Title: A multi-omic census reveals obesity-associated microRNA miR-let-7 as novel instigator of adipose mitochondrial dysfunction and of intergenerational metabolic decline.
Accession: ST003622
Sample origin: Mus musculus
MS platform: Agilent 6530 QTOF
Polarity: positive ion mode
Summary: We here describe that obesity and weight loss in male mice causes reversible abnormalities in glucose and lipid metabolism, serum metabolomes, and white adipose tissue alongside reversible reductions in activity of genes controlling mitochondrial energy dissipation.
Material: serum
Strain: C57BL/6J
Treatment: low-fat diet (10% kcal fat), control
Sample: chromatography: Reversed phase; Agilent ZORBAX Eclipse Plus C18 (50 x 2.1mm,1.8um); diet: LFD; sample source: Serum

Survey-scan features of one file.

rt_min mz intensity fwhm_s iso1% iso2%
6.40 452.203 1.3e3 3 36 -
6.40 493.243 1.2e3 4 31 -
6.40 526.394 8.0e2 3 - -
6.41 332.330 3.5e3 2 36 -
6.41 473.137 2.6e3 3 - -
6.41 482.368 8.6e2 4 - -
6.41 395.260 6.9e2 4 - -
6.42 158.961 7.6e2 3 - -
6.42 351.213 7.5e2 5 - -
6.42 438.337 7.4e2 4 - -
6.43 223.990 8.5e2 3 - -
6.43 469.310 8.5e2 2 - -
6.43 490.292 8.2e2 2 - -
6.43 132.101 7.2e2 13 - -
6.44 387.194 3.8e3 2 33 -
6.44 217.121 3.6e3 2 - -
6.44 425.150 3.4e3 2 27 -
6.44 285.331 2.0e3 3 - -
6.44 279.097 9.0e2 2 - -
6.44 136.050 8.5e2 4 - -
6.44 255.195 7.2e2 2 - -
6.45 228.268 1.3e3 10 - -
6.45 145.079 1.1e3 3 - -
6.45 335.217 8.6e2 3 - -
6.46 100.157 1.1e3 4 - -
6.46 382.273 3.3e3 3 - -
6.46 383.271 9.5e2 3 - -
6.46 860.603 8.0e2 9 - -
6.47 227.126 2.4e3 10 18 -
6.47 293.167 9.3e2 3 - -
6.48 511.100 1.1e3 2 - -
6.50 297.239 1.1e3 4 - -
6.50 342.370 1.1e3 6 - -
6.50 223.988 8.2e2 11 - -
6.51 518.325 9.2e2 3 - -
6.51 147.075 7.1e2 15 - -
6.51 512.332 1.3e3 3 - -
6.51 507.259 1.0e3 6 - -
6.52 295.193 2.0e3 1 - -
6.52 508.270 8.2e2 4 - -
6.52 457.276 1.3e3 3 - -
6.52 521.266 9.3e2 3 - -
6.53 406.203 1.0e3 15 - -
6.54 360.339 2.6e3 5 26 38
6.54 305.173 2.6e3 2 31 -
6.54 471.175 1.4e3 3 - -
6.54 487.164 1.2e3 3 - -
6.54 217.107 9.5e2 7 - -
6.54 275.164 8.2e2 5 - -
6.54 466.217 7.9e2 3 - -
6.54 195.128 7.0e2 3 - -
6.55 487.175 1.0e3 8 - -
6.55 309.135 7.2e2 6 - -
6.56 438.358 1.2e3 1 - -
6.56 352.340 8.4e2 3 - -
6.56 351.214 8.2e2 5 - -
6.57 140.067 1.4e3 4 - -
6.57 331.222 8.7e2 7 - -
6.57 333.205 8.1e2 5 - -
6.57 90.977 1.0e3 6 - -
6.57 496.328 8.1e2 3 - -
6.58 516.306 3.0e3 3 34 -
6.58 228.270 1.8e3 10 - -
6.58 342.370 9.1e2 5 - -
6.58 443.299 7.6e2 4 - -
6.59 261.135 7.6e2 5 - -
6.60 209.190 3.7e3 3 - -
6.60 191.179 9.9e2 3 - -
6.60 806.465 8.8e2 2 - -
6.60 135.116 8.1e2 3 - -
6.60 393.237 7.5e2 3 - -
6.62 312.365 1.1e3 2 - -
6.62 860.612 1.0e3 9 - -
6.62 140.069 9.6e2 12 - -
6.62 458.275 7.2e2 7 - -
6.62 100.157 1.2e3 4 - -
6.62 147.984 8.1e2 13 - -
6.62 487.168 8.0e2 2 - -
6.62 195.123 7.9e2 4 - -
6.63 443.304 8.1e2 3 - -
6.63 219.137 1.1e3 2 - -
6.63 217.104 1.1e3 6 - -
6.63 340.360 9.4e2 7 - -
6.64 145.077 1.3e3 3 - -
6.65 184.986 1.0e3 6 - -
6.65 333.201 9.3e2 6 - -
6.65 121.140 2.3e3 12 - -
6.65 285.204 9.9e2 3 - -
6.65 321.241 7.0e2 2 - -
6.65 205.148 7.0e2 8 - -
6.66 275.167 1.3e3 7 - -
6.66 508.259 8.8e2 3 - -
6.67 542.322 2.0e3 3 - -
6.67 468.419 1.5e3 3 - -
6.67 590.322 1.5e3 2 - -
6.67 351.213 1.0e3 4 - -
6.68 568.338 4.2e3 2 36 -
6.68 353.212 3.9e3 3 - -
6.68 297.241 1.9e3 4 - -
6.68 502.289 1.4e3 2 - -
6.68 135.117 1.1e3 3 - -
6.68 147.073 8.0e2 3 - -
6.69 253.215 9.0e2 4 - -
6.70 478.287 1.1e3 3 - -
6.70 376.302 2.3e3 3 - -
6.70 381.262 2.1e3 4 - -
6.71 376.307 1.9e3 4 35 -
6.71 382.263 9.8e2 4 - -
6.71 151.096 9.3e2 3 - -
6.71 319.221 8.1e2 3 - -
6.71 145.114 7.8e2 4 - -
6.71 395.253 1.6e3 7 - -
6.71 482.322 1.1e3 3 49 -
6.71 458.279 7.9e2 4 - -
6.71 223.990 7.9e2 7 - -
6.71 223.172 7.7e2 3 - -
6.71 417.299 7.0e2 3 - -
6.72 342.372 9.7e2 7 - -
6.72 145.079 1.4e3 4 - -
6.72 321.237 8.0e2 2 - -
6.72 332.206 7.7e2 6 - -
6.73 860.605 1.3e3 8 - -
6.73 147.079 9.8e2 5 - -
6.73 124.088 7.4e2 11 - -
6.73 323.165 2.4e3 5 - -
6.73 1034.752 1.2e3 5 76 44
6.73 388.392 7.7e2 2 - -
6.73 274.272 7.1e2 14 - -
6.74 302.233 4.1e3 5 - -
6.74 121.140 2.3e3 72 - -
6.74 285.207 1.6e3 5 - -
6.74 158.965 7.7e2 12 - -
6.74 746.441 7.7e2 4 49 -
6.75 558.296 2.0e3 2 25 -
6.75 118.086 9.0e2 15 - -
6.75 335.220 7.9e2 13 - -
6.76 610.306 1.8e3 2 - -
6.76 395.258 1.0e3 2 - -
6.76 363.217 2.2e3 3 - -
6.76 281.178 8.2e2 1 - -
6.77 363.211 2.6e3 3 - -
6.77 351.216 1.2e3 3 - -
6.77 358.258 1.0e3 3 - -
6.77 455.302 8.4e2 3 - -
6.77 455.307 8.1e2 10 - -
6.77 357.277 7.2e2 3 - -
6.77 321.241 7.0e2 3 - -
6.78 382.437 2.0e3 2 - -
6.78 393.249 1.0e3 2 - -
6.78 458.273 6.8e2 2 - -
6.79 209.154 2.5e3 2 - -
6.79 147.983 1.1e3 18 - -
6.80 386.396 8.8e2 3 - -
6.81 293.175 1.7e3 4 - -
6.81 422.330 7.4e2 2 - -
6.81 458.282 7.5e2 2 - -
6.83 158.966 7.7e2 7 - -
6.83 538.275 7.5e2 5 - -
6.83 281.244 8.8e2 4 - -
6.83 223.991 6.9e2 6 - -
6.84 145.080 1.6e3 4 - -
6.85 60.045 2.6e3 41 - -
6.85 342.371 1.2e3 9 - -
6.85 447.337 8.7e2 3 - -
6.85 481.348 8.7e2 2 - -
6.85 178.121 7.6e2 20 - -
6.86 319.224 1.4e3 18 - -
6.86 122.091 1.3e3 6 - -
6.86 443.305 1.1e3 13 - -
6.86 899.441 8.8e2 17 - -
6.87 182.190 9.5e2 19 - -
6.87 922.550 8.3e2 4 - -
6.87 100.184 8.3e2 32 - -
6.88 354.284 2.3e3 2 - -
6.88 293.174 2.0e3 4 - -
6.88 434.333 1.3e3 11 - -
6.88 359.234 8.4e2 3 - -
6.88 352.339 1.5e3 22 - -
6.88 804.484 1.2e3 4 - -
6.88 226.949 1.1e3 6 - -
6.88 458.277 8.0e2 4 - -
6.88 197.154 7.5e2 2 - -
6.89 809.440 7.3e2 3 - -
6.89 327.081 2.3e3 2 - -
6.89 145.113 9.2e2 8 - -
6.89 353.338 7.6e2 11 - -
6.89 395.258 6.8e2 3 - -
6.90 124.086 9.4e2 19 - -
6.90 65.020 9.2e2 35 - -
6.90 143.957 6.8e2 3 - -
6.90 140.068 7.0e2 10 - -
6.91 393.247 1.7e3 6 33 -
6.91 64.082 8.4e2 6 - -
6.91 861.616 6.9e2 11 - -
6.92 447.344 8.7e2 3 - -
6.92 105.112 9.7e2 2 - -
6.92 371.261 7.9e2 2 - -
6.93 391.283 7.5e2 3 - -
6.93 186.981 6.9e2 5 - -
6.93 518.321 3.9e3 4 27 22
6.93 454.293 1.5e3 3 - -
6.93 455.308 1.2e3 8 - -
6.93 899.437 9.5e2 4 - -
6.93 426.328 8.2e2 3 - -
6.93 586.311 7.2e2 2 - -
6.94 455.301 1.0e3 11 - -
6.94 420.540 8.0e2 3 - -
6.94 443.301 1.4e3 2 - -
6.94 243.135 1.0e3 4 - -
6.94 103.132 7.8e2 10 - -
6.95 297.245 9.2e2 7 - -
6.95 216.926 6.8e2 7 - -
6.95 200.198 8.5e2 2 - -
6.96 393.242 7.7e2 2 - -
6.97 493.148 3.0e3 2 34 -
6.97 367.238 1.1e3 2 - -
6.97 453.520 9.7e2 2 - -
6.97 325.226 2.3e3 2 - -
6.97 366.243 2.1e3 2 - -
6.97 387.219 1.6e3 2 - -
6.97 342.372 1.4e3 8 - -
6.98 59.061 1.8e3 3 - -
6.98 546.360 1.6e3 4 - -
6.98 178.121 9.7e2 15 - -
6.99 121.171 1.3e3 8 - -
6.99 143.959 7.4e2 8 - -
6.99 90.507 1.1e3 7 - -
6.99 568.334 8.4e2 4 - -
7.00 226.953 1.3e3 13 - -
7.00 221.154 1.3e3 3 - -
7.00 261.132 8.9e2 7 - -
7.00 1020.762 7.6e2 7 70 -
7.00 158.963 1.1e3 12 - -
7.00 414.429 1.0e3 3 - -
7.00 899.441 8.5e2 4 - -
7.01 901.427 8.7e2 3 - -
7.01 293.173 2.3e3 9 - -
7.01 980.589 8.4e2 4 - -
7.01 1020.776 7.1e2 9 - -
7.02 360.339 9.5e2 3 - -
7.03 443.302 1.5e3 5 - -
7.03 923.010 1.5e3 5 19 -
7.03 862.528 1.2e3 5 49 -
7.04 340.359 1.6e3 18 - -
7.04 422.325 1.2e3 12 - -
7.04 391.282 1.1e3 5 - -
7.04 455.310 9.0e2 5 - -
7.04 447.347 1.2e3 5 - -
7.04 147.982 1.2e3 13 - -
7.04 342.376 9.5e2 4 - -
7.04 501.169 8.3e2 3 - -
7.04 440.350 7.2e2 3 - -
7.05 434.335 1.5e3 11 - -
7.05 158.154 8.9e2 6 - -
7.05 118.085 6.9e2 8 - -
7.05 308.278 2.3e3 2 - -
7.05 335.272 1.5e3 4 - -
7.05 145.114 8.0e2 3 - -
7.05 136.050 6.9e2 6 - -
7.06 396.329 1.0e3 4 - -
7.06 314.249 9.4e2 2 - -
7.06 393.237 8.5e2 2 - -
7.06 147.079 8.3e2 4 - -
7.06 291.255 1.6e3 4 - -
7.06 100.156 1.4e3 2 - -
7.06 314.242 1.1e3 2 - -
7.07 357.263 2.7e3 5 - -
7.07 352.315 2.3e3 3 31 -
7.07 401.286 8.6e2 3 - -
7.07 171.073 6.8e2 5 - -
7.08 106.086 7.8e2 9 - -
7.08 229.269 7.1e2 10 - -
7.08 420.544 1.1e3 2 - -
7.08 108.079 9.1e2 1 - -
7.08 294.181 7.1e2 4 - -
7.08 263.077 7.0e2 8 - -
7.09 534.296 2.0e3 4 35 -
7.09 654.299 1.0e3 6 44 -
7.09 899.453 1.0e3 4 - -
7.09 274.272 8.1e2 8 - -
7.09 576.284 7.5e2 6 - -
7.09 586.310 2.8e3 6 37 -
7.09 392.172 1.4e3 8 - -
7.09 1013.667 7.8e2 7 73 -
7.09 991.662 6.9e2 2 - -
7.11 271.154 9.8e2 7 - -
7.11 458.285 9.3e2 4 - -
7.11 257.303 9.1e2 16 - -
7.11 900.445 7.5e2 16 - -
7.11 520.328 1.3e3 5 - -
7.11 336.227 8.1e2 2 - -
7.12 997.687 1.0e3 5 - -
7.13 158.966 9.7e2 10 - -
7.13 147.077 8.3e2 6 - -
7.13 501.166 8.2e2 3 - -
7.13 365.137 2.2e3 3 23 -
7.13 458.276 1.2e3 11 - -
7.13 258.246 1.1e3 2 - -
7.13 831.423 9.2e2 4 - -
7.13 281.245 8.1e2 10 - -
7.14 544.345 7.8e2 5 - -
7.14 330.264 2.4e3 4 29 -
7.14 522.354 1.5e3 4 - -
7.14 276.170 7.8e2 4 - -
7.14 124.089 7.7e2 3 - -
7.14 391.286 7.7e2 12 - -
7.15 294.178 9.2e2 5 - -
7.15 544.337 7.4e2 3 - -
7.15 352.326 1.6e3 4 - -
7.15 124.086 1.1e3 12 - -
7.15 360.342 7.4e2 6 - -
7.16 226.953 1.4e3 3 - -
7.16 357.261 1.3e3 3 - -
7.16 158.153 9.3e2 6 - -
7.16 831.410 1.6e3 3 - -
7.16 340.356 1.5e3 4 - -
7.16 455.306 9.2e2 10 - -
7.16 925.528 7.3e2 6 - -
7.16 195.127 7.0e2 5 - -
7.17 860.608 1.6e3 18 - -
7.17 186.982 8.7e2 12 - -
7.17 298.346 7.3e2 10 - -
7.17 399.253 1.6e3 3 - -
7.17 920.574 1.0e3 3 58 -
7.17 276.165 8.6e2 2 - -
7.17 229.273 7.8e2 9 - -
7.18 145.116 7.7e2 4 - -
7.19 422.325 1.4e3 11 - -
7.19 572.426 7.0e2 3 - -
7.19 103.130 8.4e2 12 - -
7.19 391.280 8.1e2 4 - -
7.20 319.224 9.9e2 3 - -
7.20 341.277 7.9e2 15 - -
7.20 920.561 7.8e2 2 - -
7.21 484.382 1.6e3 3 - -
7.21 444.332 9.0e2 3 - -
7.21 902.418 8.4e2 9 - -
7.21 488.359 7.3e2 3 - -
7.21 440.356 2.4e3 2 - -
7.21 445.320 1.3e3 3 - -
7.21 443.303 1.3e3 10 - -
7.21 261.132 1.1e3 7 - -
7.21 258.242 1.1e3 6 - -
7.21 145.112 9.0e2 3 - -
7.22 401.181 1.0e3 2 - -
7.22 896.469 8.3e2 5 - -
7.22 406.278 2.1e3 1 - -
7.22 743.414 1.2e3 1 - -
7.23 396.332 2.5e3 3 - -
7.23 313.234 1.9e3 4 - -
7.23 185.082 9.8e2 2 - -
7.23 129.018 8.7e2 2 - -
7.23 329.197 8.1e2 3 - -
7.23 426.308 7.0e2 4 - -
7.24 357.261 2.2e3 3 - -
7.24 313.237 2.0e3 3 - -
7.24 308.278 1.6e3 3 - -
7.24 226.954 1.5e3 3 - -
7.24 335.277 1.0e3 3 - -
7.24 291.256 8.1e2 4 - -
7.24 276.171 7.1e2 4 - -
7.24 331.208 6.9e2 2 - -
7.24 100.184 8.4e2 13 - -
7.24 360.341 7.0e2 3 - -
7.25 135.002 1.0e3 4 - -
7.25 195.125 9.2e2 2 - -
7.25 257.300 9.1e2 2 - -
7.25 114.067 2.0e3 5 - -
7.25 122.093 1.6e3 40 - -
7.25 90.936 8.7e2 3 - -
7.26 184.986 3.2e3 4 - -
7.26 226.950 1.8e3 11 - -
7.26 158.964 1.4e3 23 - -
7.26 150.026 1.4e3 6 - -
7.26 143.961 1.2e3 5 - -
7.26 99.969 8.0e2 3 - -
7.26 147.111 7.2e2 3 - -
7.26 136.055 7.1e2 11 - -
7.26 227.126 2.5e3 15 - -
7.26 143.959 1.2e3 3 - -
7.26 178.120 8.3e2 7 - -
7.26 304.299 7.6e2 9 - -
7.26 243.133 7.2e2 7 - -
7.27 100.156 1.6e3 14 - -
7.27 217.105 1.5e3 58 - -
7.27 118.086 7.0e2 16 - -
7.27 205.087 3.9e3 2 - -
7.27 410.345 1.5e3 5 - -
7.28 143.033 4.2e3 101 - -
7.28 341.359 7.1e2 4 - -
7.29 228.269 3.4e3 35 - -
7.29 261.135 1.0e3 1 - -
7.29 263.078 7.3e2 8 - -
7.29 273.167 7.5e2 6 - -
7.30 371.277 1.2e3 4 - -
7.30 485.198 1.2e3 4 - -
7.30 415.303 1.1e3 3 - -
7.30 158.154 9.3e2 9 - -
7.30 90.508 7.0e2 7 - -
7.30 923.012 1.5e3 49 - -
